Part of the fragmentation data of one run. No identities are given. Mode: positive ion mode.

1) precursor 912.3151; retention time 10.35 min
mz 912.318 abund 999
mz 613.889 abund 35
mz 612.887 abund 85
mz 611.882 abund 142
mz 610.876 abund 119
mz 609.867 abund 177
mz 608.862 abund 242
mz 607.856 abund 219
mz 606.850 abund 18

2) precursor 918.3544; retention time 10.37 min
mz 918.354 abund 891
mz 614.901 abund 218
mz 613.893 abund 999
mz 612.888 abund 223
mz 611.899 abund 25

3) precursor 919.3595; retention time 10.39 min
mz 919.356 abund 999
mz 615.902 abund 98
mz 614.896 abund 952
mz 613.893 abund 693
mz 612.888 abund 68

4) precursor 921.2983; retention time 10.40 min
mz 921.305 abund 999
mz 633.863 abund 5
mz 632.857 abund 6
mz 616.902 abund 144
mz 615.899 abund 158
mz 614.897 abund 97
mz 613.892 abund 30
mz 612.887 abund 6

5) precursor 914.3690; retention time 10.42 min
mz 614.897 abund 29
mz 613.895 abund 199
mz 612.888 abund 429
mz 611.881 abund 770
mz 610.875 abund 999
mz 609.869 abund 908
mz 608.864 abund 92

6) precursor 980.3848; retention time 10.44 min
mz 980.382 abund 999
mz 922.310 abund 507
mz 922.283 abund 245
mz 921.313 abund 66
mz 921.267 abund 64
mz 920.319 abund 33
mz 429.088 abund 34
mz 341.014 abund 20
mz 281.053 abund 18
mz 221.085 abund 32
mz 88.117 abund 116
mz 80.049 abund 32

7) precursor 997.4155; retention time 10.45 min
mz 997.412 abund 999
mz 915.275 abund 29
mz 915.242 abund 43
mz 612.906 abund 93
mz 611.862 abund 23
mz 102.129 abund 41
mz 100.115 abund 65

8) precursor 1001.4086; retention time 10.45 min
mz 919.309 abund 105
mz 919.279 abund 785
mz 916.287 abund 52
mz 102.130 abund 999
mz 101.119 abund 139
mz 101.101 abund 69
mz 100.112 abund 229

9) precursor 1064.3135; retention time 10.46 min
mz 1064.301 abund 999
mz 921.300 abund 558
mz 921.261 abund 93
mz 519.142 abund 174
mz 429.120 abund 95
mz 429.094 abund 301
mz 371.101 abund 383
mz 355.083 abund 115
mz 355.065 abund 346
mz 297.082 abund 40
mz 282.055 abund 129

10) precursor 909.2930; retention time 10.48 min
mz 909.304 abund 999
mz 614.872 abund 15
mz 613.890 abund 10
mz 612.898 abund 25
mz 611.878 abund 35
mz 610.878 abund 128
mz 609.863 abund 49
mz 608.859 abund 108
mz 607.856 abund 167
mz 606.860 abund 133
mz 605.842 abund 246
mz 604.842 abund 179
mz 604.797 abund 25
mz 579.524 abund 62
mz 327.289 abund 14

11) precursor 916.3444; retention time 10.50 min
mz 916.342 abund 999
mz 614.896 abund 13
mz 613.894 abund 121
mz 612.889 abund 339
mz 611.881 abund 369
mz 610.875 abund 37

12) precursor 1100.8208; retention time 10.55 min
mz 1100.818 abund 999
mz 1065.768 abund 20
mz 1065.718 abund 55
mz 1064.784 abund 68
mz 1064.764 abund 14
mz 1040.597 abund 13
mz 1038.700 abund 13
mz 520.138 abund 14
mz 519.147 abund 48
mz 504.114 abund 42
mz 503.089 abund 23
mz 446.133 abund 22
mz 445.120 abund 106
mz 445.102 abund 18
mz 430.092 abund 134
mz 429.081 abund 173
mz 415.035 abund 17
mz 371.106 abund 191
mz 356.071 abund 63
mz 355.070 abund 258
mz 342.022 abund 19
mz 341.021 abund 133
mz 324.980 abund 15
mz 297.086 abund 47
mz 281.049 abund 110
mz 266.992 abund 38
mz 221.092 abund 19
mz 147.068 abund 13

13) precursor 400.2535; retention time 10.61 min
mz 384.040 abund 29
mz 339.966 abund 46
mz 338.971 abund 27
mz 88.114 abund 999
mz 74.096 abund 46

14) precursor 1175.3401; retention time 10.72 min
mz 1175.333 abund 999
mz 577.122 abund 15
mz 504.104 abund 14
mz 503.112 abund 30
mz 447.129 abund 7
mz 447.107 abund 7
mz 446.119 abund 44
mz 445.123 abund 124
mz 430.094 abund 42
mz 429.089 abund 133
mz 415.041 abund 12
mz 373.094 abund 13
mz 372.102 abund 63
mz 371.102 abund 230
mz 357.075 abund 16
mz 356.073 abund 64
mz 355.071 abund 285
mz 343.010 abund 10
mz 342.024 abund 19
mz 341.017 abund 106
mz 297.079 abund 28
mz 282.050 abund 11
mz 281.051 abund 62
mz 266.999 abund 30
mz 223.061 abund 14
mz 221.085 abund 14

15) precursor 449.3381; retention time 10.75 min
mz 449.342 abund 999
mz 389.084 abund 282
mz 389.049 abund 85
mz 389.026 abund 141
mz 369.296 abund 27
mz 362.952 abund 27
mz 333.101 abund 78
mz 331.005 abund 26
mz 328.969 abund 26
mz 328.945 abund 52
mz 260.981 abund 92
mz 223.074 abund 43
mz 88.117 abund 13
mz 88.109 abund 54
mz 59.064 abund 439

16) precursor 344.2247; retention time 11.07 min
mz 327.205 abund 21
mz 327.079 abund 999
mz 327.010 abund 382
mz 262.125 abund 34
mz 251.047 abund 56
mz 251.000 abund 194
mz 233.033 abund 32
mz 215.026 abund 64
mz 174.994 abund 182
mz 153.071 abund 53
mz 152.062 abund 65
mz 98.985 abund 218
mz 89.059 abund 25

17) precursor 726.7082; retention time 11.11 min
mz 726.711 abund 500
mz 88.113 abund 999
mz 88.076 abund 35

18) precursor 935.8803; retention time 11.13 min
mz 935.871 abund 999
mz 918.789 abund 71
mz 900.810 abund 59
mz 900.741 abund 45
mz 900.712 abund 11
mz 858.715 abund 11
mz 828.679 abund 64
mz 750.419 abund 141
mz 323.105 abund 7
mz 59.062 abund 54

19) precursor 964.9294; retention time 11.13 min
mz 964.925 abund 999
mz 947.776 abund 51
mz 947.735 abund 65
mz 929.761 abund 37
mz 929.738 abund 55
mz 655.490 abund 23
mz 339.349 abund 11
mz 116.139 abund 13
mz 88.113 abund 142

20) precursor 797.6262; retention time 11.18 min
mz 764.530 abund 133
mz 759.430 abund 22
mz 748.489 abund 87
mz 746.547 abund 44
mz 746.504 abund 153
mz 746.485 abund 44
mz 737.585 abund 445
mz 737.561 abund 434
mz 737.445 abund 326
mz 737.324 abund 87
mz 527.214 abund 55
mz 370.361 abund 77
mz 369.352 abund 999
mz 369.234 abund 369
mz 309.206 abund 42
mz 243.217 abund 50
mz 161.133 abund 51
mz 147.115 abund 97

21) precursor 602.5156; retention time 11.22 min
mz 602.519 abund 999
mz 525.225 abund 82
mz 88.114 abund 569

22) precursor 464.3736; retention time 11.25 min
mz 464.380 abund 999
mz 447.113 abund 571
mz 431.098 abund 262
mz 431.074 abund 56
mz 429.084 abund 559
mz 404.142 abund 18
mz 377.238 abund 122
mz 367.935 abund 104
mz 343.031 abund 67
mz 343.010 abund 217
mz 341.021 abund 116
mz 326.989 abund 49
mz 299.000 abund 31
mz 223.066 abund 175
mz 207.037 abund 78
mz 149.062 abund 33
mz 147.066 abund 109
mz 102.129 abund 55
mz 88.115 abund 25
mz 74.099 abund 724
mz 73.053 abund 23

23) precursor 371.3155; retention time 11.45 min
mz 371.313 abund 533
mz 355.072 abund 52
mz 310.934 abund 98
mz 267.027 abund 45
mz 267.003 abund 136
mz 233.064 abund 84
mz 129.059 abund 110
mz 129.049 abund 94
mz 107.966 abund 57
mz 102.130 abund 112
mz 101.061 abund 111
mz 88.114 abund 285
mz 59.063 abund 999

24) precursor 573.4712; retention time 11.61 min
mz 573.469 abund 999
mz 59.063 abund 204

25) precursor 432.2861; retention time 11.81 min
mz 432.282 abund 999
mz 415.256 abund 559
mz 379.919 abund 238
mz 133.084 abund 141
mz 102.128 abund 224
mz 89.062 abund 29
mz 88.116 abund 115

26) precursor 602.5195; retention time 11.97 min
mz 602.519 abund 999
mz 525.212 abund 45
mz 212.116 abund 14
mz 88.113 abund 635

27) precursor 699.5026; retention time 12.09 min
mz 699.495 abund 999
mz 601.517 abund 275
mz 579.535 abund 217
mz 120.966 abund 8

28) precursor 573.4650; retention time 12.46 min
mz 573.466 abund 999
mz 513.179 abund 71
mz 88.113 abund 20
mz 59.063 abund 148

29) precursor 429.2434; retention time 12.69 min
mz 371.162 abund 769
mz 309.053 abund 468
mz 103.130 abund 270
mz 102.128 abund 941
mz 89.118 abund 377
mz 88.113 abund 999

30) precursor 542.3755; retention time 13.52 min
mz 507.336 abund 999
mz 477.296 abund 65
mz 253.037 abund 188
mz 237.039 abund 91
mz 235.034 abund 181
mz 225.007 abund 410
mz 222.987 abund 66
mz 206.998 abund 43
mz 196.975 abund 62

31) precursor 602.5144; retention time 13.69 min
mz 602.521 abund 999
mz 537.251 abund 45
mz 525.215 abund 81
mz 212.123 abund 40
mz 88.114 abund 521

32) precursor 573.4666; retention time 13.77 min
mz 573.469 abund 999
mz 252.984 abund 14
mz 59.063 abund 227

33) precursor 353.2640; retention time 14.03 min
mz 353.264 abund 999
mz 280.100 abund 56
mz 270.110 abund 109
mz 232.917 abund 127
mz 127.085 abund 112
mz 116.142 abund 18
mz 98.976 abund 33

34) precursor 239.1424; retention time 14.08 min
mz 239.142 abund 999
mz 197.092 abund 115
mz 180.976 abund 52
mz 178.976 abund 26
mz 163.075 abund 579
mz 160.989 abund 37
mz 155.043 abund 72
mz 154.084 abund 12
mz 128.036 abund 33
mz 127.053 abund 43
mz 110.027 abund 20
mz 105.034 abund 277
mz 84.081 abund 18
mz 80.950 abund 82
mz 77.042 abund 76

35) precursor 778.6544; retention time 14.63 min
mz 778.659 abund 744
mz 761.634 abund 148
mz 743.625 abund 999
mz 725.616 abund 100
mz 713.594 abund 50
mz 579.538 abund 57
mz 491.343 abund 30
mz 489.328 abund 30
mz 473.329 abund 233
mz 461.293 abund 69
mz 237.041 abund 29
mz 221.048 abund 172
mz 209.013 abund 21
mz 193.017 abund 45
mz 116.144 abund 38

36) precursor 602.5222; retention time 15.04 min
mz 602.518 abund 999
mz 525.226 abund 51
mz 212.121 abund 35
mz 88.113 abund 523

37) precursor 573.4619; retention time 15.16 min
mz 573.467 abund 999
mz 513.187 abund 26
mz 59.065 abund 260

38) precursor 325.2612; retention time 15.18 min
mz 308.177 abund 66
mz 307.040 abund 88
mz 283.167 abund 42
mz 280.112 abund 42
mz 267.000 abund 61
mz 265.992 abund 184
mz 265.980 abund 123
mz 265.962 abund 184
mz 265.042 abund 122
mz 264.987 abund 999
mz 264.950 abund 122
mz 264.890 abund 102
mz 238.150 abund 116
mz 224.968 abund 150
mz 224.112 abund 56
mz 223.974 abund 169
mz 223.102 abund 75
mz 222.981 abund 327
mz 222.964 abund 56
mz 220.968 abund 149
mz 209.072 abund 36
mz 204.945 abund 143
mz 194.084 abund 35
mz 183.006 abund 34
mz 165.119 abund 32
mz 127.087 abund 42
mz 88.113 abund 229
mz 64.978 abund 40

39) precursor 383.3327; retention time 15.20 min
mz 383.329 abund 999
mz 347.127 abund 42
mz 341.188 abund 79
mz 339.016 abund 63
mz 339.003 abund 31
mz 323.220 abund 144
mz 323.139 abund 31
mz 323.060 abund 82
mz 323.040 abund 31
mz 322.991 abund 128
mz 301.217 abund 59
mz 301.147 abund 134
mz 301.078 abund 59
mz 296.201 abund 49
mz 296.178 abund 29
mz 296.166 abund 49
mz 282.180 abund 38
mz 265.169 abund 28
mz 262.893 abund 65
mz 256.962 abund 27
mz 220.972 abund 34
mz 218.957 abund 25
mz 163.141 abund 66
mz 154.930 abund 32
mz 102.132 abund 40
mz 98.977 abund 26
mz 95.084 abund 42
mz 88.113 abund 107

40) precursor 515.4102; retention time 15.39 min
mz 498.364 abund 39
mz 455.230 abund 999
mz 455.202 abund 113
mz 452.979 abund 38
mz 437.229 abund 148
mz 437.208 abund 222
mz 413.271 abund 36
mz 329.237 abund 128
mz 329.215 abund 305
mz 272.955 abund 88
mz 143.014 abund 254
mz 125.105 abund 40
mz 102.125 abund 36
mz 88.113 abund 83
mz 55.021 abund 39

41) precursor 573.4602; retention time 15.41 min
mz 573.466 abund 999
mz 556.346 abund 197
mz 553.187 abund 25
mz 538.328 abund 121
mz 513.250 abund 142
mz 513.220 abund 47
mz 513.182 abund 213
mz 455.232 abund 89
mz 453.167 abund 89
mz 437.214 abund 229
mz 252.979 abund 33
mz 200.999 abund 59
mz 59.063 abund 200

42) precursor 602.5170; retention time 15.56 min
mz 602.519 abund 999
mz 537.245 abund 40
mz 525.223 abund 65
mz 212.118 abund 25
mz 88.114 abund 526

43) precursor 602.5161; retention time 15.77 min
mz 602.518 abund 999
mz 555.268 abund 38
mz 537.251 abund 66
mz 212.116 abund 47
mz 88.113 abund 527

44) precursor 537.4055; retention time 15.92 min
mz 520.143 abund 329
mz 504.108 abund 572
mz 477.195 abund 74
mz 459.201 abund 109
mz 416.042 abund 399
mz 341.033 abund 94
mz 282.278 abund 114
mz 282.053 abund 999
mz 281.053 abund 670
mz 148.063 abund 83
mz 147.068 abund 144

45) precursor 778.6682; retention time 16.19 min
mz 778.660 abund 968
mz 761.632 abund 103
mz 743.623 abund 999
mz 731.567 abund 31
mz 725.616 abund 102
mz 713.585 abund 39
mz 491.337 abund 71
mz 489.325 abund 43
mz 473.330 abund 275
mz 461.294 abund 61
mz 237.043 abund 60
mz 221.047 abund 207
mz 209.012 abund 26
mz 193.016 abund 32
mz 116.144 abund 47

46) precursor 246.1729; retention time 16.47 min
mz 229.143 abund 999
mz 229.114 abund 140
mz 229.005 abund 175
mz 211.131 abund 420
mz 204.950 abund 448
mz 186.994 abund 63
mz 185.975 abund 600
mz 169.967 abund 121
mz 169.087 abund 181
mz 168.974 abund 30
mz 167.966 abund 150
mz 161.018 abund 59
mz 146.914 abund 407
mz 143.964 abund 236
mz 129.055 abund 329
mz 125.953 abund 182
mz 123.080 abund 103
mz 111.046 abund 146
mz 83.089 abund 84
mz 55.058 abund 137

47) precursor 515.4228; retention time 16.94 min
mz 455.224 abund 999
mz 437.214 abund 346
mz 329.216 abund 400
mz 143.014 abund 626
mz 102.129 abund 83
mz 88.116 abund 155

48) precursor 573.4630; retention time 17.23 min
mz 573.468 abund 999
mz 59.064 abund 230

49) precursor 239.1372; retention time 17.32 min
mz 239.140 abund 999
mz 197.094 abund 75
mz 180.981 abund 71
mz 163.076 abund 430
mz 127.049 abund 60
mz 105.034 abund 218
mz 80.950 abund 135
mz 77.040 abund 47

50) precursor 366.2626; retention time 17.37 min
mz 366.262 abund 104
mz 331.950 abund 42
mz 279.094 abund 999
mz 263.020 abund 25
mz 223.108 abund 24
mz 201.045 abund 127
mz 88.113 abund 478

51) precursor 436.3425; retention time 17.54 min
mz 436.344 abund 999
mz 391.291 abund 279
mz 391.275 abund 155
mz 271.976 abund 155
mz 213.931 abund 46
mz 149.021 abund 651
mz 88.113 abund 59

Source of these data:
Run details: material: lipid standards; run type: standard; method: positive ion mode
Study: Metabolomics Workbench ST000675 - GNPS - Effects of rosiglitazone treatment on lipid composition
